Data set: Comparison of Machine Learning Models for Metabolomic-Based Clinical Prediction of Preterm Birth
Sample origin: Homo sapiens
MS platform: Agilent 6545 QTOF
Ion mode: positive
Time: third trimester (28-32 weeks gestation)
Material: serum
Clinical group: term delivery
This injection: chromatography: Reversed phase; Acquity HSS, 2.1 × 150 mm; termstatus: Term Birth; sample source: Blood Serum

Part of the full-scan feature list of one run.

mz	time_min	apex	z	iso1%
428.800	10.88	8.0e2	-	-
379.186	10.89	4.8e3	1	19
431.278	10.89	2.4e3	2	41
314.304	10.90	1.5e3	1	23
368.314	10.91	2.9e3	1	24
323.257	10.91	1.6e3	1	25
269.246	10.91	1.6e3	1	17
331.187	10.92	3.6e3	1	22
403.280	10.92	1.5e3	1	21
417.259	10.92	1.1e3	1	39
389.264	10.92	1.0e3	-	-
839.568	10.92	7.4e2	1	45
495.292	10.92	4.1e3	1	24
339.156	10.92	2.9e3	1	18
465.244	10.92	9.5e2	-	-
369.127	10.94	1.3e3	-	-
383.202	10.94	1.8e3	-	-
341.152	10.94	1.0e3	-	-
298.131	10.94	8.6e2	-	-
409.197	10.96	1.7e3	1	25
57.069	10.96	1.4e3	-	-
325.217	10.96	1.3e3	-	-
526.840	10.96	1.3e3	-	-
523.861	10.96	1.1e3	-	-
317.114	10.96	8.8e2	-	-
200.083	10.97	1.4e3	-	-
580.295	10.97	4.2e3	1	20
411.092	10.97	3.1e3	1	34
179.570	10.97	1.4e3	-	-
302.068	10.97	9.5e2	-	-
324.216	10.98	6.0e3	-	-
363.110	10.98	1.3e3	-	-
635.432	10.98	8.8e2	-	-
526.339	10.98	2.1e3	-	-
205.086	10.98	1.9e3	-	-
273.184	11.00	9.1e2	-	-
295.166	11.00	1.4e3	-	-
621.397	11.00	9.3e2	-	-
591.406	11.01	1.2e3	1	36
621.900	11.02	7.7e2	-	-
795.541	11.03	8.4e2	1	39
409.265	11.03	1.4e3	2	42
379.186	11.04	5.3e3	1	20
331.187	11.04	1.3e3	-	-
547.379	11.05	2.0e3	1	31
542.424	11.05	7.2e2	-	-
389.228	11.06	8.4e2	-	-
498.398	11.07	9.4e2	-	-
501.847	11.07	1.1e3	-	-
503.353	11.08	3.1e3	1	29
305.246	11.09	2.8e3	1	20
504.326	11.09	2.1e3	2	58
403.280	11.09	1.8e3	1	19
631.467	11.09	1.1e3	1	58
459.328	11.10	5.1e3	1	20
350.304	11.10	2.6e3	1	25
454.372	11.10	8.4e2	-	-
345.202	11.10	7.3e2	-	-
599.386	11.12	1.0e3	2	67
186.583	11.14	1.2e3	-	-
297.239	11.15	1.9e3	1	23
341.207	11.17	2.2e3	1	21
751.515	11.19	9.7e2	-	-
482.314	11.20	2.3e3	2	39
361.176	11.21	1.4e3	1	22
479.835	11.21	7.9e2	2	62
301.213	11.23	1.4e3	1	24
309.181	11.23	7.4e2	-	-
345.239	11.25	5.5e3	1	18
299.197	11.26	3.7e3	1	16
577.372	11.26	1.1e3	-	-
277.215	11.27	1.4e3	1	19
349.176	11.29	1.2e3	-	-
391.186	11.30	8.9e2	-	-
439.188	11.31	9.4e2	1	29
396.309	11.32	2.7e3	1	24
460.299	11.33	1.3e3	1	25
201.975	11.34	1.3e3	-	-
375.247	11.34	1.2e3	-	-
460.801	11.35	7.3e2	-	-
433.254	11.35	1.3e3	1	28
555.359	11.35	1.2e3	-	-
361.176	11.36	1.4e3	1	24
341.265	11.36	1.1e3	1	27
321.239	11.37	1.1e3	-	-
555.861	11.37	7.4e2	2	53
182.961	11.38	8.3e2	-	-
317.208	11.39	7.3e2	-	-
313.213	11.45	4.1e3	1	18
479.259	11.46	1.1e3	-	-
305.246	11.46	5.3e3	1	19
631.468	11.46	2.3e3	1	41
287.236	11.47	2.1e3	1	22
605.421	11.47	7.5e2	-	-
533.346	11.50	1.0e3	2	52
353.172	11.51	1.2e3	-	-
561.396	11.51	8.1e2	1	42
303.230	11.51	3.6e3	-	-
338.304	11.51	8.6e2	-	-
438.286	11.51	8.0e2	-	-
743.395	11.52	1.1e3	1	44
517.369	11.52	8.6e2	1	32
321.240	11.52	9.1e2	-	-
348.288	11.53	3.5e3	1	25
304.234	11.53	8.2e2	-	-
329.209	11.53	7.4e2	-	-
105.953	11.55	1.7e3	-	-
473.343	11.56	1.0e3	1	25
429.317	11.60	9.1e2	1	31
512.502	11.61	2.0e3	1	44
345.238	11.65	1.5e3	1	26
511.333	11.65	9.4e2	2	56
331.223	11.66	1.8e3	1	20
431.275	11.66	1.3e3	1	28
338.304	11.66	1.3e3	-	-
448.289	11.66	1.9e3	1	24
403.231	11.66	9.2e2	-	-
228.232	11.69	7.5e2	-	-
311.218	11.70	1.9e3	1	24
329.243	11.71	2.1e3	1	18
376.317	11.71	1.2e3	1	25
493.275	11.73	1.0e3	1	29
325.213	11.74	2.0e3	1	24
317.244	11.74	1.3e3	-	-
429.316	11.76	8.8e2	-	-
338.304	11.76	8.5e2	-	-
341.265	11.77	2.1e3	1	21
385.290	11.78	1.1e3	1	24
183.601	11.78	7.9e2	-	-
371.172	11.79	1.1e3	-	-
223.988	11.79	9.1e2	-	-
595.416	11.79	7.9e2	-	-
111.116	11.79	4.0e3	-	-
481.348	11.80	1.6e3	1	31
328.151	11.81	1.2e3	-	-
332.278	11.81	1.7e3	1	25
313.233	11.84	2.2e3	1	19
336.309	11.84	1.2e3	-	-
297.239	11.87	3.8e3	1	19
103.955	11.88	4.0e3	-	-
496.361	11.93	8.3e2	-	-
335.150	11.93	1.8e3	-	-
466.533	11.94	2.1e3	1	34
473.285	11.95	3.1e3	1	27
340.319	11.97	7.3e2	-	-
317.244	11.98	3.1e3	1	17
355.280	12.00	1.8e3	1	24
311.254	12.00	2.6e3	1	21
397.377	12.02	1.3e3	1	34
540.533	12.03	3.4e3	1	34
350.304	12.03	2.3e3	1	23
325.213	12.03	1.0e3	-	-
273.220	12.03	8.5e2	-	-
509.379	12.04	1.9e3	1	22
305.246	12.04	1.9e3	1	21
328.231	12.04	1.1e3	-	-
460.362	12.04	2.5e3	1	24
489.353	12.04	1.6e3	1	25
531.363	12.04	8.6e2	-	-
459.268	12.05	3.4e3	-	-
226.951	12.05	2.1e3	-	-
140.068	12.05	1.3e3	-	-
90.976	12.05	1.1e3	-	-
326.161	12.07	1.0e3	-	-
313.212	12.07	1.4e3	1	25
307.262	12.07	1.4e3	1	23
463.128	12.07	1.1e3	1	46
352.320	12.08	4.4e3	1	20
508.186	12.08	1.9e3	1	34
507.291	12.09	1.1e3	-	-
531.381	12.09	8.5e2	-	-
487.357	12.11	9.1e2	-	-
443.332	12.14	1.2e3	1	24
124.087	12.15	1.9e3	-	-
118.122	12.16	1.5e3	-	-
399.306	12.16	9.1e2	-	-
373.210	12.21	2.1e3	1	24
333.275	12.22	1.0e3	-	-
433.254	12.24	9.5e2	-	-
311.149	12.26	1.6e3	-	-
352.177	12.27	3.2e3	1	21
115.963	12.30	1.1e3	-	-
380.314	12.30	1.7e3	1	26
350.304	12.31	1.3e3	1	23
490.351	12.32	2.7e3	1	30
123.091	12.32	2.2e3	-	-
520.580	12.32	1.1e3	1	39
85.941	12.33	9.8e2	-	-
126.966	12.34	8.8e2	-	-
378.298	12.35	7.4e2	-	-
365.160	12.36	8.9e2	-	-
508.579	12.36	8.2e2	-	-
305.247	12.37	3.8e3	1	17
429.153	12.37	1.4e3	1	26
140.067	12.37	1.1e3	-	-
331.259	12.37	8.2e2	-	-
349.210	12.37	1.8e3	-	-
417.197	12.37	7.9e2	-	-
576.330	12.42	7.9e2	1	41
99.968	12.43	2.2e3	-	-
317.246	12.43	2.0e3	1	20
100.956	12.43	1.6e3	-	-
139.988	12.44	1.4e3	-	-
257.225	12.44	9.3e2	-	-
683.365	12.44	2.0e3	-	-
145.954	12.44	1.9e3	-	-
140.995	12.44	1.5e3	-	-
114.956	12.44	8.4e2	-	-
101.964	12.44	8.2e2	-	-
98.961	12.45	4.5e3	-	-
186.980	12.45	2.6e3	-	-
143.959	12.46	4.4e3	-	-
381.203	12.46	1.2e3	-	-
682.362	12.46	6.3e3	-	-
548.392	12.47	1.1e3	1	36
659.286	12.48	5.8e3	1	27
525.317	12.48	2.5e3	1	28
568.564	12.48	9.3e2	-	-
343.222	12.49	1.8e3	1	19
727.272	12.49	1.4e3	1	40
559.394	12.49	1.4e3	1	31
463.338	12.50	2.9e3	1	29
489.353	12.50	2.1e3	1	30
437.192	12.50	1.5e3	-	-
405.153	12.50	1.5e3	-	-
513.352	12.50	1.3e3	1	30
90.976	12.50	1.2e3	-	-
535.395	12.50	6.0e3	1	27
557.378	12.50	2.6e3	1	30
485.320	12.50	1.4e3	1	29
281.247	12.50	9.2e2	-	-
511.335	12.50	8.5e2	-	-
338.169	12.51	3.0e3	-	-
140.067	12.51	2.3e3	-	-
561.410	12.51	1.2e3	1	41
531.361	12.52	2.2e3	1	35
523.599	12.52	5.1e3	1	13
553.344	12.52	8.7e2	-	-
487.338	12.53	1.7e3	1	32
532.455	12.53	7.8e2	-	-
381.203	12.56	2.2e3	-	-
383.199	12.56	7.3e2	-	-
303.153	12.57	1.2e3	-	-
477.353	12.58	9.6e2	-	-
101.964	12.62	9.2e2	-	-
243.883	12.63	1.3e3	-	-
548.611	12.65	7.2e2	-	-
425.288	12.65	7.8e2	-	-
447.270	12.66	1.6e3	1	27
376.317	12.67	8.2e2	-	-
536.611	12.69	7.2e2	-	-
363.182	12.74	3.1e3	1	16
502.350	12.74	1.1e3	1	33
460.267	12.75	1.5e3	1	29
574.408	12.76	7.3e2	-	-
491.309	12.78	8.0e2	-	-
502.387	12.85	2.1e3	1	32
514.445	12.90	2.0e3	1	32
469.387	12.91	2.7e3	1	28
521.418	12.92	1.1e3	1	48
582.205	12.95	2.2e3	1	48
559.129	12.95	1.5e3	1	44
584.486	12.95	1.3e3	1	32
554.174	12.96	7.6e2	1	52
542.384	12.97	1.0e3	-	-
605.374	12.97	1.4e3	-	-
535.333	12.97	1.1e3	-	-
583.393	12.98	6.0e3	1	26
513.351	12.98	4.7e3	1	30
519.306	12.98	1.3e3	1	32
537.411	12.98	5.0e3	1	26
559.393	12.98	2.9e3	1	27
493.325	12.98	1.3e3	-	-
489.353	12.99	2.4e3	1	27
437.192	12.99	1.6e3	1	26
511.335	12.99	1.3e3	1	27
541.384	12.99	1.3e3	-	-
591.385	12.99	1.1e3	1	31
543.397	12.99	9.2e2	-	-
90.976	12.99	3.0e3	-	-
586.502	12.99	2.1e3	1	32
537.350	12.99	1.1e3	1	29
449.140	12.99	8.0e2	-	-
633.467	12.99	7.3e2	-	-
607.390	13.00	5.7e3	1	27
613.441	13.00	7.6e2	-	-
515.368	13.00	2.8e3	1	30
107.966	13.00	1.3e3	-	-
675.377	13.00	8.0e2	-	-
158.964	13.01	2.7e3	-	-
140.067	13.01	1.9e3	-	-
226.951	13.02	5.9e3	-	-
517.383	13.03	7.4e2	-	-
395.219	13.03	3.8e3	-	-
397.215	13.03	1.4e3	1	29
483.266	13.03	8.5e2	-	-
461.285	13.04	2.6e3	1	23
406.328	13.05	3.3e3	1	25
396.222	13.05	7.6e2	-	-
380.314	13.07	1.9e3	1	27
514.445	13.08	1.5e3	-	-
639.454	13.13	8.7e2	-	-
489.353	13.13	8.5e2	-	-
513.351	13.14	3.1e3	1	26
617.473	13.14	1.9e3	1	36
90.976	13.14	1.2e3	-	-
535.395	13.14	2.6e3	1	24
607.390	13.14	2.2e3	1	29
615.457	13.14	1.7e3	1	39
140.068	13.14	1.6e3	-	-
589.442	13.14	1.4e3	1	38
557.377	13.14	9.3e2	1	45
463.374	13.15	1.0e3	1	37
243.941	13.16	1.9e3	-	-
586.502	13.16	1.6e3	-	-
382.204	13.16	1.5e3	-	-
558.470	13.16	8.0e2	1	41
294.937	13.16	7.3e2	-	-
339.181	13.16	1.4e3	-	-
407.168	13.17	7.6e2	-	-
380.208	13.18	4.4e3	1	21
460.267	13.24	1.4e3	-	-
430.912	13.43	7.5e2	-	-
409.234	13.49	8.9e2	-	-
483.306	13.71	1.3e3	1	31
105.953	13.80	1.8e3	-	-
103.955	13.88	4.0e3	-	-
365.134	13.93	1.4e3	-	-
633.148	14.01	8.5e2	1	52
617.473	14.11	3.3e3	1	28
423.250	14.12	5.7e3	1	20
542.476	14.12	1.8e3	1	29
519.400	14.13	3.1e3	1	26
640.549	14.13	1.1e3	1	41
441.403	14.22	9.2e2	-	-
418.327	14.25	9.0e2	1	28
494.564	14.26	7.6e2	-	-
413.265	14.45	7.7e2	1	36
393.296	14.50	1.2e3	-	-
629.233	14.58	8.1e2	-	-
284.114	14.59	9.1e2	-	-
641.188	14.60	1.3e3	1	34
586.272	14.61	3.3e3	1	18
299.138	14.61	2.3e3	-	-
607.251	14.61	7.3e2	-	-
584.261	14.63	3.1e3	-	-
102.954	14.71	1.1e3	-	-
125.972	14.71	8.6e2	-	-
286.905	14.72	1.4e3	1	23
144.962	14.72	7.6e2	-	-
188.978	14.72	1.7e3	-	-
202.978	14.72	7.5e2	-	-
101.964	14.73	3.8e3	-	-
244.884	14.73	7.8e2	-	-
141.983	14.73	2.6e3	-	-
128.962	14.73	1.5e3	-	-
78.999	14.73	1.4e3	-	-
111.020	14.73	1.2e3	-	-
284.910	14.74	3.6e3	-	-
245.879	14.74	2.1e3	-	-
85.941	14.74	4.9e3	-	-
117.959	14.74	1.9e3	-	-
75.945	14.74	9.4e2	-	-
113.947	14.74	8.1e2	-	-
203.971	14.75	6.3e3	-	-
243.884	14.75	6.1e3	-	-
126.967	14.75	3.7e3	1	14
71.990	14.75	1.1e3	-	-
114.956	14.75	5.5e3	-	-
116.952	14.75	2.4e3	-	-
84.945	14.75	2.1e3	-	-
87.936	14.75	1.9e3	-	-
92.503	14.75	1.7e3	-	-
57.934	14.75	1.3e3	-	-
70.495	14.75	8.3e2	-	-
115.964	14.76	4.8e3	-	-
124.964	14.76	3.6e3	-	-
138.980	14.76	2.0e3	-	-
162.944	14.76	1.6e3	-	-
160.949	14.77	3.8e3	-	-
91.008	14.77	2.4e3	-	-
86.941	14.77	8.6e2	-	-
92.005	14.77	1.2e3	-	-
59.929	14.77	7.4e2	-	-
252.972	14.78	9.8e2	-	-
597.506	14.85	7.4e2	1	38
614.533	14.86	1.4e3	-	-
281.247	14.87	4.4e3	1	20
653.427	14.87	3.6e3	1	34
317.267	14.87	2.2e3	1	18
299.257	14.87	1.3e3	-	-
620.492	14.87	9.3e2	-	-
876.799	14.87	9.5e2	-	-
619.489	14.98	3.0e3	-	-
90.507	15.08	3.1e3	-	-
619.489	15.08	1.7e3	-	-
924.013	15.95	3.6e3	-	-
127.073	18.89	1.2e3	-	-
